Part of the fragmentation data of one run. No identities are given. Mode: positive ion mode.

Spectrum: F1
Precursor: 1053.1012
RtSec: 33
peak_mz & INTENSITY \\
132.099 & 556 \\
138.090 & 955 \\
204.038 & 1133 \\
220.035 & 881 \\
221.027 & 734 \\
818.887 & 787 \\
899.822 & 671 \\
921.296 & 714 \\
922.008 & 10000 \\
923.016 & 1941 \\

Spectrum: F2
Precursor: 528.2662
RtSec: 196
peak_mz & INTENSITY \\
84.079 & 813 \\
120.074 & 1080 \\
170.054 & 835 \\
199.107 & 2227 \\
217.117 & 10000 \\
218.123 & 1704 \\
267.152 & 824 \\
284.161 & 1281 \\
286.144 & 936 \\
510.274 & 824 \\

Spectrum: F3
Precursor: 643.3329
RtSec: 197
peak_mz & INTENSITY \\
86.057 & 1499 \\
130.082 & 1545 \\
132.101 & 1499 \\
197.130 & 1476 \\
229.154 & 10000 \\
286.145 & 2834 \\
383.189 & 2622 \\
383.232 & 1522 \\
395.256 & 1851 \\
517.095 & 1499 \\

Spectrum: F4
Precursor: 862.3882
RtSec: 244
peak_mz & INTENSITY \\
159.093 & 4445 \\
194.019 & 3854 \\
239.095 & 3659 \\
393.271 & 5096 \\
398.174 & 3659 \\
671.813 & 3920 \\
759.143 & 4052 \\
771.615 & 5228 \\
860.485 & 4313 \\
862.385 & 10000 \\

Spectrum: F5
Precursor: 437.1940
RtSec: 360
peak_mz & INTENSITY \\
67.897 & 1016 \\
115.034 & 1151 \\
120.003 & 1031 \\
184.076 & 972 \\
186.897 & 1002 \\
217.124 & 1151 \\
292.042 & 956 \\
295.193 & 972 \\
312.162 & 1061 \\
437.194 & 10000 \\

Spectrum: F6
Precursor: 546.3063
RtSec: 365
peak_mz & INTENSITY \\
86.094 & 1168 \\
119.083 & 10000 \\
120.087 & 1263 \\
132.098 & 2561 \\
135.078 & 3760 \\
182.951 & 1888 \\
185.007 & 1232 \\
260.065 & 1248 \\
437.190 & 2639 \\
438.196 & 1456 \\

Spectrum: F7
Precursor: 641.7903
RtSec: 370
peak_mz & INTENSITY \\
230.140 & 2321 \\
255.113 & 1627 \\
300.107 & 1603 \\
302.990 & 1411 \\
367.145 & 1866 \\
433.985 & 1364 \\
437.194 & 10000 \\
441.726 & 1483 \\
470.187 & 1483 \\
593.269 & 1747 \\

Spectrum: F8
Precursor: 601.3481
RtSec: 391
peak_mz & INTENSITY \\
282.278 & 499 \\
322.272 & 2600 \\
323.160 & 10000 \\
323.278 & 503 \\
324.165 & 1223 \\

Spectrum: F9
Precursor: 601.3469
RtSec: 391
peak_mz & INTENSITY \\
95.082 & 504 \\
265.264 & 497 \\
282.276 & 966 \\
322.268 & 2744 \\
323.160 & 10000 \\
323.273 & 786 \\
324.163 & 2642 \\
325.163 & 966 \\
507.023 & 579 \\
511.307 & 455 \\

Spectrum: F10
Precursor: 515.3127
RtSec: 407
peak_mz & INTENSITY \\
72.934 & 852 \\
104.104 & 2864 \\
267.189 & 704 \\
274.049 & 827 \\
300.046 & 803 \\
339.959 & 692 \\
371.160 & 790 \\
459.249 & 10000 \\
460.248 & 1581 \\
478.326 & 716 \\

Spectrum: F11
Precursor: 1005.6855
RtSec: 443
peak_mz & INTENSITY \\
104.103 & 429 \\
184.073 & 547 \\
524.372 & 10000 \\
525.373 & 3611 \\
526.291 & 1247 \\
526.370 & 418 \\

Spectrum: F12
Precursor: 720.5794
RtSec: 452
peak_mz & INTENSITY \\
94.071 & 1362 \\
133.090 & 1693 \\
184.072 & 10000 \\
265.248 & 1206 \\
283.019 & 1459 \\
288.270 & 1206 \\
340.316 & 1284 \\
577.517 & 4651 \\
578.525 & 2120 \\
579.520 & 1615 \\

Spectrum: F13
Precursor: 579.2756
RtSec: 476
peak_mz & INTENSITY \\
95.081 & 1422 \\
98.981 & 1422 \\
135.155 & 1603 \\
191.057 & 1648 \\
265.252 & 1648 \\
268.095 & 1512 \\
395.355 & 2167 \\
478.321 & 1558 \\
576.417 & 1580 \\
579.275 & 10000 \\

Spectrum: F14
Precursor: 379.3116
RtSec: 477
peak_mz & INTENSITY \\
121.099 & 370 \\
133.088 & 410 \\
182.083 & 3369 \\
182.118 & 471 \\
183.088 & 511 \\
184.076 & 365 \\
184.109 & 365 \\
195.090 & 842 \\
196.097 & 623 \\
379.312 & 10000 \\

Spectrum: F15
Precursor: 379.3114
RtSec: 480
peak_mz & INTENSITY \\
85.075 & 486 \\
93.093 & 457 \\
182.084 & 1547 \\
184.074 & 465 \\
209.116 & 450 \\
237.138 & 632 \\
243.284 & 472 \\
262.182 & 450 \\
333.379 & 472 \\
379.311 & 10000 \\

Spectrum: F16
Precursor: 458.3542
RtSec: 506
peak_mz & INTENSITY \\
132.076 & 1980 \\
132.101 & 2154 \\
145.076 & 2084 \\
189.031 & 2119 \\
198.094 & 2467 \\
247.247 & 2223 \\
291.111 & 2327 \\
359.326 & 2293 \\
377.247 & 2119 \\
458.355 & 10000 \\

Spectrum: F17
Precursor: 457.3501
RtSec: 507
peak_mz & INTENSITY \\
110.101 & 1033 \\
138.041 & 1160 \\
169.086 & 1287 \\
179.041 & 978 \\
184.071 & 2791 \\
188.106 & 1105 \\
233.190 & 1014 \\
242.283 & 1069 \\
382.116 & 1196 \\
457.350 & 10000 \\

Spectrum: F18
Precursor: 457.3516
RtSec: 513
peak_mz & INTENSITY \\
86.092 & 1422 \\
95.088 & 1467 \\
144.083 & 1560 \\
181.164 & 1881 \\
184.076 & 1605 \\
188.068 & 1445 \\
198.026 & 1399 \\
259.107 & 1399 \\
298.288 & 1743 \\
457.351 & 10000 \\

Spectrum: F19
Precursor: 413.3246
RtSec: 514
peak_mz & INTENSITY \\
81.065 & 679 \\
97.025 & 567 \\
107.048 & 651 \\
124.997 & 679 \\
153.053 & 10000 \\
171.059 & 651 \\
201.127 & 623 \\
207.211 & 651 \\
227.128 & 1293 \\
413.326 & 3608 \\

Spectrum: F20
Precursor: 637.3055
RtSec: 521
peak_mz & INTENSITY \\
137.075 & 1548 \\
147.113 & 1935 \\
337.028 & 1953 \\
394.084 & 1683 \\
525.181 & 4778 \\
526.186 & 1586 \\
527.196 & 2167 \\
581.242 & 10000 \\
582.241 & 2554 \\
637.303 & 1818 \\

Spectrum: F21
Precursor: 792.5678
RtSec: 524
peak_mz & INTENSITY \\
184.073 & 10000 \\
185.075 & 1610 \\
186.077 & 482 \\
605.550 & 1660 \\
606.553 & 1359 \\
607.554 & 403 \\
789.616 & 500 \\
790.560 & 796 \\

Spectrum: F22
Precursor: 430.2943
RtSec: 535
peak_mz & INTENSITY \\
93.066 & 1129 \\
137.129 & 1223 \\
149.058 & 1552 \\
181.088 & 1176 \\
184.073 & 1050 \\
223.140 & 1082 \\
269.974 & 1082 \\
318.167 & 6240 \\
319.171 & 1458 \\
430.293 & 10000 \\

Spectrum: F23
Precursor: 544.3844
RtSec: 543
peak_mz & INTENSITY \\
133.066 & 2365 \\
158.092 & 1608 \\
179.068 & 1702 \\
181.087 & 1560 \\
184.068 & 1678 \\
207.066 & 2720 \\
225.076 & 10000 \\
226.072 & 2080 \\
243.095 & 2388 \\
265.122 & 1726 \\

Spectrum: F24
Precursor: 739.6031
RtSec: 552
peak_mz & INTENSITY \\
184.072 & 10000 \\
185.075 & 3567 \\
186.082 & 1027 \\
363.298 & 745 \\
381.298 & 3411 \\
385.230 & 712 \\
386.238 & 795 \\
603.534 & 844 \\
682.474 & 844 \\
683.484 & 1167 \\

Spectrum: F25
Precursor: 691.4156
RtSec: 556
peak_mz & INTENSITY \\
101.073 & 1310 \\
184.071 & 4023 \\
220.181 & 1442 \\
335.302 & 1215 \\
383.283 & 1290 \\
427.167 & 1215 \\
444.329 & 1290 \\
471.304 & 1479 \\
689.495 & 1746 \\
691.418 & 10000 \\

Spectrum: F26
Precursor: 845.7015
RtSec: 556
peak_mz & INTENSITY \\
124.994 & 814 \\
184.073 & 10000 \\
185.076 & 1893 \\
279.085 & 903 \\
297.095 & 620 \\
407.319 & 604 \\
661.613 & 1112 \\
662.623 & 862 \\
724.509 & 709 \\
725.500 & 620 \\

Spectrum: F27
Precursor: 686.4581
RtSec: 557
peak_mz & INTENSITY \\
149.056 & 2671 \\
184.074 & 4075 \\
279.124 & 3413 \\
280.118 & 3518 \\
391.244 & 2010 \\
416.175 & 2010 \\
445.187 & 10000 \\
446.190 & 2407 \\
548.471 & 1904 \\
682.499 & 1746 \\

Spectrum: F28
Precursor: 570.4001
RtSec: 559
peak_mz & INTENSITY \\
176.143 & 1895 \\
189.086 & 1895 \\
205.085 & 3767 \\
223.096 & 2710 \\
224.101 & 3040 \\
233.081 & 4561 \\
251.091 & 10000 \\
252.095 & 1696 \\
269.103 & 2070 \\
308.145 & 2335 \\

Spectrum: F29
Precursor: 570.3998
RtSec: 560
peak_mz & INTENSITY \\
91.054 & 3010 \\
118.073 & 1663 \\
205.086 & 2764 \\
206.084 & 2810 \\
223.101 & 2786 \\
233.078 & 2360 \\
251.093 & 10000 \\
252.095 & 3235 \\
269.101 & 2651 \\
568.574 & 1820 \\

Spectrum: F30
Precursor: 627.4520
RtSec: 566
peak_mz & INTENSITY \\
205.084 & 2795 \\
251.090 & 4236 \\
266.138 & 10000 \\
267.143 & 2881 \\
280.154 & 2478 \\
288.118 & 2766 \\
308.150 & 6079 \\
309.149 & 4150 \\
364.207 & 2277 \\
456.296 & 2854 \\

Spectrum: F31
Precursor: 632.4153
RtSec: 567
peak_mz & INTENSITY \\
177.093 & 2771 \\
189.090 & 2089 \\
244.133 & 2418 \\
251.092 & 5610 \\
293.171 & 3193 \\
460.266 & 2559 \\
521.298 & 2441 \\
572.398 & 3521 \\
630.400 & 3262 \\
632.414 & 10000 \\

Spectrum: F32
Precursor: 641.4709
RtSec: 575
peak_mz & INTENSITY \\
234.147 & 4419 \\
256.133 & 1913 \\
262.145 & 3669 \\
274.144 & 1932 \\
280.154 & 10000 \\
292.157 & 2101 \\
302.142 & 2622 \\
320.149 & 8086 \\
321.149 & 3096 \\
358.201 & 1884 \\

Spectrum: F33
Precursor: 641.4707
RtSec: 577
peak_mz & INTENSITY \\
223.097 & 4148 \\
228.137 & 3132 \\
234.151 & 3279 \\
256.134 & 2971 \\
262.145 & 3867 \\
274.143 & 4722 \\
278.139 & 4338 \\
280.154 & 10000 \\
320.150 & 8530 \\
584.396 & 3706 \\

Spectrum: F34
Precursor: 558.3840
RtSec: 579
peak_mz & INTENSITY \\
179.070 & 6533 \\
197.079 & 8281 \\
208.135 & 2009 \\
236.128 & 8652 \\
254.139 & 4675 \\
305.173 & 1953 \\
446.254 & 3672 \\
448.267 & 1840 \\
500.369 & 3030 \\
558.378 & 10000 \\

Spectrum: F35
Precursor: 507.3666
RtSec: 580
peak_mz & INTENSITY \\
101.065 & 1593 \\
110.054 & 1593 \\
138.139 & 2010 \\
152.074 & 1932 \\
313.276 & 2324 \\
320.122 & 1827 \\
363.276 & 1541 \\
409.370 & 1619 \\
452.301 & 1619 \\
507.364 & 10000 \\

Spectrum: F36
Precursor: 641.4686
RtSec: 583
peak_mz & INTENSITY \\
101.067 & 3953 \\
207.137 & 3313 \\
216.136 & 3997 \\
234.149 & 3291 \\
260.127 & 4146 \\
262.145 & 3247 \\
280.155 & 5088 \\
298.165 & 7437 \\
477.320 & 10000 \\
478.325 & 4102 \\

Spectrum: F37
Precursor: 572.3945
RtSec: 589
peak_mz & INTENSITY \\
175.112 & 1132 \\
202.124 & 3340 \\
248.129 & 4192 \\
249.130 & 1405 \\
266.137 & 4358 \\
400.247 & 2976 \\
460.267 & 2573 \\
512.379 & 1929 \\
513.374 & 1192 \\
572.394 & 10000 \\

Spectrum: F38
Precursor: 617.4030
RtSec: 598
peak_mz & INTENSITY \\
89.054 & 1409 \\
126.076 & 1545 \\
203.176 & 1659 \\
266.965 & 1409 \\
463.291 & 1659 \\
505.308 & 2273 \\
614.706 & 1818 \\
615.473 & 4524 \\
615.571 & 2000 \\
617.404 & 10000 \\

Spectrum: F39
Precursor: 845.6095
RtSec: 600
peak_mz & INTENSITY \\
139.145 & 1334 \\
184.073 & 10000 \\
250.254 & 3987 \\
506.497 & 1698 \\
661.631 & 3223 \\
666.483 & 1924 \\
783.556 & 1438 \\
841.661 & 1664 \\
843.667 & 1283 \\
845.608 & 8252 \\

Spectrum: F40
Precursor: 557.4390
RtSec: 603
peak_mz & INTENSITY \\
109.069 & 1252 \\
122.097 & 1029 \\
273.174 & 1183 \\
279.183 & 1012 \\
281.273 & 1201 \\
312.323 & 1098 \\
332.879 & 1080 \\
466.084 & 1252 \\
523.184 & 1098 \\
557.441 & 10000 \\

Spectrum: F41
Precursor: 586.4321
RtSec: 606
peak_mz & INTENSITY \\
163.074 & 5713 \\
167.070 & 3376 \\
181.050 & 5806 \\
207.065 & 3284 \\
209.079 & 4285 \\
211.058 & 4453 \\
213.077 & 10000 \\
214.076 & 3933 \\
253.073 & 5938 \\
545.363 & 4397 \\

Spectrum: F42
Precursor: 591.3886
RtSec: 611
peak_mz & INTENSITY \\
184.072 & 2686 \\
213.074 & 3899 \\
214.077 & 3135 \\
269.138 & 2742 \\
421.264 & 2705 \\
479.260 & 3843 \\
480.263 & 2146 \\
545.355 & 3433 \\
588.551 & 3303 \\
591.392 & 10000 \\

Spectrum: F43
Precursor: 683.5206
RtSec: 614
peak_mz & INTENSITY \\
205.085 & 3728 \\
233.081 & 6094 \\
251.092 & 9141 \\
252.094 & 2598 \\
269.102 & 8794 \\
270.106 & 2932 \\
272.132 & 2084 \\
288.121 & 2136 \\
308.149 & 10000 \\
325.166 & 3896 \\

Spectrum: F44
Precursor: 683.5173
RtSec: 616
peak_mz & INTENSITY \\
187.075 & 2118 \\
233.079 & 2189 \\
244.132 & 3376 \\
251.092 & 4753 \\
262.145 & 2588 \\
269.100 & 7280 \\
290.138 & 2825 \\
308.148 & 10000 \\
309.151 & 2047 \\
325.166 & 2247 \\

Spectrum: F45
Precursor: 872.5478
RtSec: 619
peak_mz & INTENSITY \\
130.829 & 1543 \\
184.072 & 3967 \\
390.190 & 1523 \\
593.376 & 1543 \\
616.496 & 1643 \\
725.551 & 1743 \\
785.593 & 1843 \\
812.533 & 1703 \\
813.531 & 2786 \\
872.546 & 10000 \\

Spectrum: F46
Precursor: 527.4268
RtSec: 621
peak_mz & INTENSITY \\
137.129 & 1177 \\
211.144 & 1138 \\
216.919 & 1119 \\
244.837 & 1082 \\
247.172 & 1044 \\
331.143 & 1100 \\
467.484 & 1196 \\
481.260 & 1119 \\
489.027 & 1025 \\
527.429 & 10000 \\

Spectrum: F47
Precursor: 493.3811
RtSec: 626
peak_mz & INTENSITY \\
181.052 & 1206 \\
365.164 & 1146 \\
405.326 & 10000 \\
406.330 & 4812 \\
433.324 & 6548 \\
434.327 & 1302 \\
435.334 & 1870 \\
451.333 & 4619 \\
452.336 & 2280 \\
493.386 & 1327 \\

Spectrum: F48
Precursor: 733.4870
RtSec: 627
peak_mz & INTENSITY \\
184.072 & 10000 \\
185.077 & 1333 \\
296.260 & 710 \\
306.105 & 798 \\
339.290 & 944 \\
591.526 & 1429 \\
592.536 & 905 \\
604.458 & 681 \\
621.378 & 701 \\
733.483 & 4631 \\

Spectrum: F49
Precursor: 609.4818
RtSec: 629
peak_mz & INTENSITY \\
155.010 & 2136 \\
174.126 & 2781 \\
204.138 & 9722 \\
205.140 & 3738 \\
248.130 & 2708 \\
276.122 & 10000 \\
277.124 & 2874 \\
294.132 & 4697 \\
310.311 & 2874 \\
311.314 & 1749 \\

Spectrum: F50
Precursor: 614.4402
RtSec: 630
peak_mz & INTENSITY \\
204.140 & 525 \\
221.080 & 679 \\
239.095 & 482 \\
372.183 & 376 \\
390.190 & 1276 \\
502.315 & 3782 \\
503.316 & 2045 \\
504.316 & 559 \\
571.406 & 410 \\
614.440 & 10000 \\

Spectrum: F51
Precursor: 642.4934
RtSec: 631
peak_mz & INTENSITY \\
163.074 & 1501 \\
181.050 & 2922 \\
181.083 & 1385 \\
182.089 & 1005 \\
203.145 & 854 \\
207.068 & 1559 \\
209.081 & 2147 \\
235.064 & 1085 \\
253.071 & 10000 \\
254.074 & 1893 \\

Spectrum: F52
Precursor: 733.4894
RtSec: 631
peak_mz & INTENSITY \\
184.073 & 10000 \\
185.074 & 983 \\
253.075 & 1219 \\
576.514 & 1417 \\
589.570 & 1172 \\
591.493 & 1654 \\
673.466 & 851 \\
674.481 & 784 \\
731.530 & 870 \\
733.489 & 4556 \\

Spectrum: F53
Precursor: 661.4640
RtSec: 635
peak_mz & INTENSITY \\
109.096 & 1205 \\
121.099 & 1168 \\
405.230 & 1299 \\
467.374 & 1562 \\
489.357 & 3032 \\
552.329 & 1168 \\
565.671 & 1450 \\
659.453 & 1638 \\
659.490 & 1714 \\
661.464 & 10000 \\

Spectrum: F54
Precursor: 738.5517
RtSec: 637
peak_mz & INTENSITY \\
164.004 & 934 \\
164.076 & 906 \\
184.073 & 3242 \\
185.073 & 991 \\
235.056 & 982 \\
253.073 & 972 \\
556.467 & 877 \\
599.510 & 1096 \\
734.503 & 887 \\
738.548 & 10000 \\

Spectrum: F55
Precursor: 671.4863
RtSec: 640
peak_mz & INTENSITY \\
97.100 & 1091 \\
117.069 & 1091 \\
242.287 & 1124 \\
247.244 & 1075 \\
293.206 & 1238 \\
351.257 & 1091 \\
390.231 & 1400 \\
494.393 & 1775 \\
669.485 & 2085 \\
671.486 & 10000 \\

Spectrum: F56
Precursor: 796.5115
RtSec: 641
peak_mz & INTENSITY \\
184.070 & 1075 \\
206.897 & 1184 \\
267.270 & 1044 \\
614.486 & 1573 \\
735.460 & 1199 \\
736.454 & 1433 \\
738.551 & 10000 \\
739.553 & 4033 \\
739.621 & 1387 \\
739.688 & 1059 \\

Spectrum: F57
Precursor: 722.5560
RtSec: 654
peak_mz & INTENSITY \\
184.072 & 1921 \\
542.490 & 1770 \\
543.499 & 1113 \\
605.556 & 1163 \\
666.481 & 1353 \\
666.541 & 1390 \\
666.592 & 999 \\
681.484 & 1011 \\
719.468 & 1125 \\
722.554 & 10000 \\

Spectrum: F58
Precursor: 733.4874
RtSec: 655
peak_mz & INTENSITY \\
184.073 & 1064 \\
251.091 & 729 \\
279.088 & 2629 \\
280.090 & 1127 \\
561.343 & 770 \\
673.467 & 1305 \\
674.466 & 1160 \\
730.530 & 1242 \\
731.527 & 681 \\
733.487 & 10000 \\

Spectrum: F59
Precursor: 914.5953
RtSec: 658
peak_mz & INTENSITY \\
101.069 & 1637 \\
199.167 & 1232 \\
204.141 & 1192 \\
257.967 & 1273 \\
285.030 & 1313 \\
407.178 & 1252 \\
456.233 & 1333 \\
569.418 & 1192 \\
763.548 & 1232 \\
914.598 & 10000 \\

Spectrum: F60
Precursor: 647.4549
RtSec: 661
peak_mz & INTENSITY \\
149.058 & 1603 \\
193.051 & 1399 \\
211.062 & 1359 \\
252.268 & 1399 \\
286.145 & 1698 \\
475.305 & 1454 \\
535.325 & 5352 \\
587.433 & 1711 \\
588.428 & 1644 \\
647.455 & 10000 \\

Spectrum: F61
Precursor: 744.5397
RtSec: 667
peak_mz & INTENSITY \\
184.073 & 4302 \\
233.077 & 2075 \\
251.091 & 9492 \\
252.096 & 1921 \\
269.103 & 6685 \\
605.548 & 3726 \\
675.518 & 1904 \\
709.385 & 1887 \\
742.525 & 10000 \\
744.539 & 7397 \\

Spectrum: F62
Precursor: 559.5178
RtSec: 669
peak_mz & INTENSITY \\
139.080 & 1589 \\
176.014 & 1215 \\
258.056 & 1285 \\
322.028 & 1309 \\
325.031 & 1285 \\
399.330 & 1495 \\
515.332 & 1309 \\
540.555 & 1869 \\
557.448 & 1613 \\
559.523 & 10000 \\

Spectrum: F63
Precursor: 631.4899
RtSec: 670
peak_mz & INTENSITY \\
124.086 & 1716 \\
177.086 & 1808 \\
252.277 & 1418 \\
283.036 & 1418 \\
293.216 & 1625 \\
300.163 & 1556 \\
315.133 & 1442 \\
373.235 & 1510 \\
629.478 & 10000 \\
631.495 & 6611 \\

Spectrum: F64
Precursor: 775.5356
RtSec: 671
peak_mz & INTENSITY \\
184.075 & 6021 \\
185.073 & 2705 \\
307.072 & 1344 \\
313.269 & 1326 \\
382.167 & 1720 \\
601.516 & 1147 \\
631.600 & 1237 \\
663.430 & 2151 \\
772.528 & 1451 \\
775.532 & 10000 \\

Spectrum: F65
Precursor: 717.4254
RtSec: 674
peak_mz & INTENSITY \\
151.109 & 1823 \\
184.072 & 3027 \\
193.155 & 936 \\
441.222 & 695 \\
497.281 & 10000 \\
498.282 & 3635 \\
575.495 & 1417 \\
577.516 & 897 \\
658.506 & 810 \\
717.419 & 2942 \\

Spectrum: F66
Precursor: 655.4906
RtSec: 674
peak_mz & INTENSITY \\
114.051 & 1266 \\
149.136 & 1106 \\
162.052 & 1138 \\
332.302 & 1122 \\
355.212 & 1170 \\
375.246 & 1587 \\
431.281 & 1074 \\
461.345 & 1154 \\
477.323 & 1331 \\
655.489 & 10000 \\

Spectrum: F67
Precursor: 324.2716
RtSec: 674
peak_mz & INTENSITY \\
56.925 & 1248 \\
99.011 & 1162 \\
100.016 & 923 \\
112.022 & 872 \\
126.038 & 1213 \\
154.068 & 1179 \\
224.095 & 889 \\
243.160 & 1111 \\
285.130 & 1145 \\
324.272 & 10000 \\

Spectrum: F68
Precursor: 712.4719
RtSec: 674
peak_mz & INTENSITY \\
151.112 & 5352 \\
165.088 & 7593 \\
175.144 & 2126 \\
193.159 & 4370 \\
363.171 & 8179 \\
364.176 & 4744 \\
419.235 & 10000 \\
475.296 & 4019 \\
476.305 & 2944 \\
497.272 & 2454 \\

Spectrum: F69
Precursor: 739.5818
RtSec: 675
peak_mz & INTENSITY \\
233.080 & 1428 \\
244.134 & 854 \\
251.092 & 6514 \\
252.093 & 1376 \\
269.102 & 10000 \\
270.108 & 1382 \\
290.143 & 934 \\
308.151 & 4600 \\
311.110 & 1061 \\
438.295 & 875 \\

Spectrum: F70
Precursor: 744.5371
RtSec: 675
peak_mz & INTENSITY \\
184.072 & 1350 \\
233.079 & 1301 \\
251.090 & 8052 \\
252.095 & 1359 \\
269.102 & 10000 \\
270.103 & 1456 \\
684.518 & 937 \\
687.480 & 2620 \\
742.520 & 1638 \\
744.537 & 5088 \\

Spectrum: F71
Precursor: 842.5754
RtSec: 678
peak_mz & INTENSITY \\
184.073 & 2242 \\
264.269 & 1028 \\
300.161 & 1415 \\
346.169 & 2323 \\
347.167 & 1376 \\
661.450 & 1082 \\
782.550 & 1282 \\
783.561 & 1562 \\
840.495 & 1068 \\
842.576 & 10000 \\

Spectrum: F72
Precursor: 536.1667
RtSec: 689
peak_mz & INTENSITY \\
147.063 & 4426 \\
149.045 & 3379 \\
281.053 & 7510 \\
282.052 & 2649 \\
282.279 & 2549 \\
283.048 & 3025 \\
299.063 & 10000 \\
300.061 & 3677 \\
301.064 & 3596 \\
326.964 & 2490 \\

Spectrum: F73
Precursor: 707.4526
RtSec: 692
peak_mz & INTENSITY \\
98.977 & 1028 \\
101.068 & 3066 \\
113.003 & 1324 \\
184.072 & 10000 \\
185.076 & 2527 \\
213.037 & 958 \\
280.270 & 1150 \\
372.259 & 1342 \\
373.891 & 975 \\
705.639 & 1097 \\

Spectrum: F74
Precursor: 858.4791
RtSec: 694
peak_mz & INTENSITY \\
119.083 & 7886 \\
129.055 & 1838 \\
251.109 & 2206 \\
413.220 & 2372 \\
415.214 & 2316 \\
427.252 & 10000 \\
428.250 & 2169 \\
539.276 & 3015 \\
573.310 & 2445 \\
841.451 & 1820 \\

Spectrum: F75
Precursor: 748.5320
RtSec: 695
peak_mz & INTENSITY \\
184.073 & 5801 \\
184.105 & 1599 \\
274.143 & 1503 \\
320.149 & 10000 \\
666.524 & 2407 \\
709.381 & 8984 \\
710.385 & 5151 \\
711.383 & 2891 \\
746.605 & 1277 \\
748.532 & 1761 \\

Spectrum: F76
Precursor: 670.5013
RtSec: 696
peak_mz & INTENSITY \\
222.135 & 840 \\
239.086 & 865 \\
244.212 & 840 \\
311.290 & 1215 \\
446.249 & 917 \\
532.480 & 1227 \\
558.382 & 1499 \\
587.431 & 788 \\
587.530 & 905 \\
670.501 & 10000 \\

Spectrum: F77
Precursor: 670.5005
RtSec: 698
peak_mz & INTENSITY \\
177.129 & 587 \\
296.157 & 527 \\
337.235 & 541 \\
446.248 & 841 \\
446.324 & 594 \\
531.399 & 634 \\
558.374 & 2876 \\
559.387 & 1549 \\
630.394 & 507 \\
670.499 & 10000 \\

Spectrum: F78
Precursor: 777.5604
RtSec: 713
peak_mz & INTENSITY \\
139.153 & 1549 \\
184.073 & 4045 \\
185.091 & 1307 \\
229.195 & 1428 \\
239.148 & 1328 \\
246.227 & 1348 \\
580.380 & 1409 \\
773.598 & 1770 \\
775.540 & 10000 \\
775.637 & 2173 \\

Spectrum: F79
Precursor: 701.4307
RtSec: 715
peak_mz & INTENSITY \\
149.129 & 1151 \\
184.073 & 5649 \\
264.288 & 756 \\
293.202 & 1163 \\
326.146 & 732 \\
567.322 & 721 \\
625.392 & 872 \\
631.481 & 1244 \\
645.369 & 10000 \\
646.369 & 3953 \\

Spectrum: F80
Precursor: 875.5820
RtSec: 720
peak_mz & INTENSITY \\
288.164 & 1213 \\
305.103 & 1293 \\
323.114 & 2981 \\
631.499 & 1173 \\
756.885 & 1193 \\
808.574 & 3081 \\
815.561 & 1908 \\
872.617 & 3340 \\
873.630 & 2028 \\
875.586 & 10000 \\

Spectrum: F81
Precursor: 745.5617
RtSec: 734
peak_mz & INTENSITY \\
158.114 & 1212 \\
184.071 & 3181 \\
282.277 & 1246 \\
402.955 & 1077 \\
606.562 & 1111 \\
633.438 & 1970 \\
703.529 & 1027 \\
707.557 & 1246 \\
727.734 & 1212 \\
745.555 & 10000 \\

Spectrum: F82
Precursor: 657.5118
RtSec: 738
peak_mz & INTENSITY \\
108.082 & 1061 \\
147.008 & 993 \\
216.942 & 1096 \\
225.085 & 1061 \\
226.947 & 1764 \\
273.221 & 1182 \\
288.126 & 1010 \\
308.860 & 1061 \\
597.064 & 1061 \\
657.511 & 10000 \\

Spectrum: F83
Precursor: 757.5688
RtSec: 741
peak_mz & INTENSITY \\
184.073 & 10000 \\
221.088 & 1375 \\
295.109 & 1092 \\
298.972 & 1116 \\
342.014 & 1166 \\
359.035 & 1533 \\
416.038 & 1595 \\
429.097 & 1092 \\
504.106 & 1104 \\
757.569 & 6836 \\

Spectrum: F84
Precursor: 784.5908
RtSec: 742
peak_mz & INTENSITY \\
184.073 & 10000 \\
207.099 & 1426 \\
261.073 & 1794 \\
279.088 & 6191 \\
280.091 & 2014 \\
297.098 & 4021 \\
298.100 & 1361 \\
336.144 & 1353 \\
353.161 & 3313 \\
599.504 & 1316 \\

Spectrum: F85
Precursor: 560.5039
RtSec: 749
peak_mz & INTENSITY \\
60.968 & 1631 \\
104.006 & 2781 \\
163.036 & 1511 \\
165.017 & 1703 \\
176.093 & 1775 \\
209.078 & 1415 \\
305.261 & 1895 \\
325.174 & 1606 \\
431.179 & 1390 \\
560.510 & 10000 \\

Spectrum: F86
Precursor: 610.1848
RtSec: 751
peak_mz & INTENSITY \\
147.067 & 2065 \\
167.060 & 2028 \\
221.084 & 4885 \\
240.099 & 2258 \\
281.053 & 4324 \\
285.014 & 4595 \\
299.059 & 4421 \\
355.072 & 10000 \\
356.073 & 5229 \\
357.069 & 4846 \\

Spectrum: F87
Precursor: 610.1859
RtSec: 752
peak_mz & INTENSITY \\
149.045 & 1444 \\
221.085 & 4177 \\
239.094 & 2296 \\
267.002 & 2161 \\
281.050 & 1589 \\
285.013 & 2849 \\
299.061 & 2966 \\
355.069 & 10000 \\
356.072 & 3313 \\
415.037 & 1541 \\

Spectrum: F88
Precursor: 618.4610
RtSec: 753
peak_mz & INTENSITY \\
256.907 & 1115 \\
299.003 & 1323 \\
356.070 & 1267 \\
360.039 & 1285 \\
413.349 & 1305 \\
413.729 & 1058 \\
560.502 & 10000 \\
561.504 & 7241 \\
562.514 & 1475 \\
615.579 & 1871 \\

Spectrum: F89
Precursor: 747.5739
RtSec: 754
peak_mz & INTENSITY \\
111.080 & 1698 \\
184.073 & 2311 \\
353.255 & 1604 \\
560.508 & 2949 \\
605.542 & 2830 \\
606.554 & 1675 \\
606.614 & 1627 \\
745.553 & 1792 \\
745.562 & 2288 \\
747.580 & 10000 \\

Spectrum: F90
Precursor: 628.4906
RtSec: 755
peak_mz & INTENSITY \\
95.085 & 537 \\
560.502 & 10000 \\
561.506 & 3845 \\
562.507 & 1204 \\

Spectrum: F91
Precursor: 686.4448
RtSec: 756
peak_mz & INTENSITY \\
124.086 & 1982 \\
177.112 & 1027 \\
178.053 & 956 \\
221.043 & 974 \\
274.167 & 1345 \\
287.224 & 1080 \\
379.145 & 1044 \\
469.308 & 991 \\
560.503 & 10000 \\
561.505 & 4514 \\

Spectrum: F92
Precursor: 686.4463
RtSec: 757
peak_mz & INTENSITY \\
151.072 & 1193 \\
157.118 & 1326 \\
158.126 & 1534 \\
239.073 & 1250 \\
317.198 & 1174 \\
560.501 & 10000 \\
560.574 & 1742 \\
561.507 & 4961 \\
562.491 & 1610 \\
620.429 & 1212 \\

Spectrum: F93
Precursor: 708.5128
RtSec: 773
peak_mz & INTENSITY \\
495.266 & 7339 \\
496.269 & 2705 \\
551.331 & 10000 \\
552.330 & 3459 \\
607.392 & 8022 \\
608.397 & 3953 \\
663.455 & 8496 \\
664.452 & 3059 \\
704.510 & 3647 \\
705.529 & 3318 \\

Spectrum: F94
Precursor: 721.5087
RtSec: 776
peak_mz & INTENSITY \\
184.076 & 622 \\
200.122 & 531 \\
239.209 & 453 \\
267.266 & 641 \\
551.328 & 1930 \\
600.788 & 531 \\
607.391 & 1801 \\
608.393 & 693 \\
685.438 & 10000 \\
686.443 & 920 \\

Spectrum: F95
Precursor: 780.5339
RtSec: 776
peak_mz & INTENSITY \\
115.084 & 4595 \\
118.084 & 5728 \\
124.083 & 2986 \\
146.980 & 4990 \\
551.330 & 5767 \\
552.336 & 3894 \\
607.390 & 10000 \\
608.396 & 3857 \\
663.452 & 9829 \\
664.460 & 6880 \\

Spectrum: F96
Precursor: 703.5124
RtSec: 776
peak_mz & INTENSITY \\
184.072 & 7178 \\
226.950 & 1335 \\
304.150 & 1317 \\
439.221 & 1298 \\
551.337 & 2959 \\
591.388 & 1622 \\
607.395 & 3606 \\
663.458 & 3264 \\
701.411 & 2959 \\
703.512 & 10000 \\

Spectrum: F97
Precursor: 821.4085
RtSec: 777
peak_mz & INTENSITY \\
122.072 & 1823 \\
155.116 & 2512 \\
156.110 & 2356 \\
156.137 & 2245 \\
162.103 & 4246 \\
163.098 & 1956 \\
200.119 & 1733 \\
685.432 & 10000 \\
686.438 & 9844 \\
687.444 & 3423 \\

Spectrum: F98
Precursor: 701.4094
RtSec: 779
peak_mz & INTENSITY \\
133.085 & 1158 \\
182.055 & 1305 \\
184.072 & 10000 \\
207.064 & 1305 \\
226.955 & 1489 \\
254.071 & 1213 \\
281.135 & 1305 \\
304.148 & 1177 \\
562.501 & 1489 \\
701.409 & 3364 \\

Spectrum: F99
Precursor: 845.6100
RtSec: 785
peak_mz & INTENSITY \\
49.012 & 1726 \\
141.940 & 1655 \\
179.115 & 1678 \\
183.113 & 1655 \\
186.101 & 2255 \\
279.087 & 2422 \\
297.098 & 2710 \\
760.495 & 1678 \\
785.571 & 2302 \\
845.611 & 10000 \\

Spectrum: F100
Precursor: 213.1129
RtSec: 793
peak_mz & INTENSITY \\
106.063 & 991 \\
108.064 & 1737 \\
130.064 & 1068 \\
131.057 & 1223 \\
145.076 & 1918 \\
146.084 & 2394 \\
172.087 & 1261 \\
173.093 & 3281 \\
198.093 & 1004 \\
213.112 & 10000 \\

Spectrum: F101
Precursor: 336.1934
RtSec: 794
peak_mz & INTENSITY \\
124.089 & 2158 \\
148.093 & 2805 \\
172.090 & 2615 \\
212.116 & 1895 \\
213.115 & 2974 \\
237.113 & 2661 \\
255.125 & 2590 \\
296.151 & 10000 \\
297.154 & 3142 \\
336.194 & 2494 \\

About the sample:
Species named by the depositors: Homo sapiens
Acquired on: maXis
Preparation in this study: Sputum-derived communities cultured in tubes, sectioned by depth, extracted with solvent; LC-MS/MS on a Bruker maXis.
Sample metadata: treatment: tobramycin; material: sputum culture section
Project: 3D WinCF Tubes
Tags: cystic fibrosis
